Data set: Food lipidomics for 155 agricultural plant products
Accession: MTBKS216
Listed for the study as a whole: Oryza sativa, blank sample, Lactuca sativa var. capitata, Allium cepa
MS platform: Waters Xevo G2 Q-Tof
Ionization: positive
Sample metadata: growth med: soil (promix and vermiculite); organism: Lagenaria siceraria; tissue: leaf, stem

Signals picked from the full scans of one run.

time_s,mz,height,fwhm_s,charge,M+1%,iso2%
749,690.505,6.4e2,5,-,-,-
749,114.092,8.0e2,21,-,-,-
749,155.122,5.6e2,2,-,-,-
749,693.443,4.2e2,4,-,-,-
749,893.532,5.2e2,2,-,-,-
750,279.157,4.9e2,3,-,-,-
750,710.471,3.4e2,2,-,-,-
750,690.517,7.5e2,2,-,-,-
750,450.357,6.1e2,6,-,-,-
750,413.264,3.6e2,2,-,-,-
751,536.426,5.2e2,2,-,-,-
751,171.142,4.4e2,2,-,-,-
751,149.924,3.4e2,2,-,-,-
751,151.124,6.0e2,5,-,-,-
751,190.959,8.8e2,9,-,-,-
751,714.513,5.7e2,5,-,-,-
752,125.108,6.5e2,9,-,-,-
752,872.572,5.7e2,2,-,-,-
752,392.279,5.8e2,2,-,-,-
752,894.552,3.5e2,2,-,-,-
752,535.417,3.3e2,2,-,-,-
752,149.024,7.6e2,5,-,-,-
752,1050.987,5.0e2,3,1,31,-
752,171.139,5.0e2,3,-,-,-
752,279.164,4.2e2,4,-,-,-
753,688.487,1.1e3,3,-,-,-
753,427.379,7.3e2,4,-,-,-
753,710.461,3.5e2,3,-,-,-
753,691.508,3.4e2,2,-,-,-
753,207.159,3.2e2,2,-,-,-
754,301.216,4.8e2,2,-,-,-
754,872.583,4.7e2,2,-,-,-
754,893.532,4.1e2,2,-,-,-
754,170.123,9.1e2,2,-,-,-
754,303.235,3.1e2,2,-,-,-
755,450.359,3.5e2,2,-,-,-
755,427.371,3.3e2,1,-,-,-
755,716.511,3.3e2,2,-,-,-
755,142.125,3.9e2,3,-,-,-
755,693.462,3.1e2,3,-,-,-
